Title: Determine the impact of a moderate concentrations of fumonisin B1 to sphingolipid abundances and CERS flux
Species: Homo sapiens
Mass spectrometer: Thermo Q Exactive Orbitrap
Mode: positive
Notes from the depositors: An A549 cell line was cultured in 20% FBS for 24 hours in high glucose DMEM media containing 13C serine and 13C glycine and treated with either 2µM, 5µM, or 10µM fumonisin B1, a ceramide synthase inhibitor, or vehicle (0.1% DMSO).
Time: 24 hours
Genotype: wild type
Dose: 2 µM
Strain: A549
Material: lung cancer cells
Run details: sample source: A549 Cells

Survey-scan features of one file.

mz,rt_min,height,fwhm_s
822.541,11.75,8.5e5,8
663.454,11.75,5.6e5,18
843.308,11.75,5.0e5,3
1441.047,11.75,4.8e5,4
696.494,11.76,7.3e5,5
940.682,11.77,7.0e5,5
1643.181,11.77,5.8e5,10
1102.313,11.77,5.7e5,3
489.415,11.77,4.1e5,12
838.611,11.77,3.8e5,2
843.591,11.77,3.6e5,5
741.559,11.78,1.5e6,8
738.541,11.78,1.3e6,6
533.493,11.78,7.4e5,8
1506.902,11.78,6.5e5,4
818.567,11.78,6.0e5,10
816.554,11.78,5.2e5,9
880.583,11.78,3.8e5,3
603.525,11.78,3.8e5,5
856.583,11.78,1.8e6,9
723.660,11.78,1.5e6,4
1580.164,11.78,1.4e6,7
753.588,11.78,1.4e6,5
1281.841,11.78,1.2e6,5
1619.179,11.78,1.0e6,12
854.246,11.78,4.6e5,3
812.557,11.78,4.0e5,2
1539.119,11.79,8.9e5,6
569.300,11.79,5.8e5,11
892.322,11.79,3.2e5,2
768.591,11.80,1.1e6,3
1606.178,11.80,8.3e5,7
819.592,11.80,6.6e5,6
540.526,11.80,5.7e5,5
810.542,11.80,4.1e5,3
1450.123,11.81,1.4e6,4
538.519,11.81,1.3e6,4
1525.143,11.81,8.5e5,5
1604.162,11.81,7.5e5,4
1490.154,11.81,6.7e5,6
894.256,11.81,6.5e5,8
1408.077,11.81,5.8e5,5
590.523,11.81,5.3e5,8
1476.096,11.82,1.2e6,4
1466.106,11.82,1.1e6,5
633.581,11.82,9.0e5,8
651.535,11.82,7.3e5,7
1485.159,11.82,4.7e5,4
1532.106,11.83,1.2e6,7
778.537,11.83,1.1e6,5
818.591,11.83,9.2e5,6
1521.108,11.83,9.1e5,5
1409.079,11.83,8.8e5,4
847.604,11.83,6.7e5,11
1557.112,11.83,6.6e5,6
1466.174,11.83,4.9e5,3
771.556,11.83,4.6e5,13
1602.140,11.83,4.6e5,5
752.519,11.83,4.4e5,4
884.617,11.84,1.5e6,7
589.519,11.84,1.4e6,5
1514.057,11.84,1.1e6,4
858.279,11.84,1.1e6,11
1509.158,11.84,9.6e5,4
828.590,11.84,5.9e5,8
1504.070,11.84,5.5e5,3
1478.061,11.84,5.5e5,5
385.273,11.84,4.6e5,5
1496.049,11.85,9.4e5,4
790.525,11.85,8.3e5,6
891.301,11.85,6.7e5,4
1464.101,11.85,6.5e5,4
1434.090,11.85,6.3e5,5
444.420,11.85,5.6e5,5
1600.169,11.85,3.4e5,3
517.447,11.85,2.5e5,7
508.282,11.85,2.5e5,3
1582.122,11.85,5.1e5,5
1490.058,11.86,1.3e6,4
551.503,11.86,1.1e6,4
911.284,11.86,5.8e5,8
1607.182,11.86,5.4e5,6
794.627,11.86,5.4e5,4
489.415,11.86,4.9e5,4
759.629,11.86,4.6e5,3
1480.070,11.87,1.5e6,3
874.274,11.87,8.5e5,4
1490.910,11.87,8.3e5,2
1550.154,11.87,7.6e5,5
1479.065,11.87,5.3e5,4
1502.152,11.88,1.9e6,10
1496.105,11.88,1.3e6,6
1558.119,11.88,1.2e6,5
484.282,11.88,1.2e6,5
863.306,11.88,1.1e6,4
1442.096,11.88,9.9e5,3
1476.139,11.88,9.8e5,8
613.519,11.88,9.6e5,4
814.572,11.88,6.0e5,5
1454.061,11.88,5.1e5,4
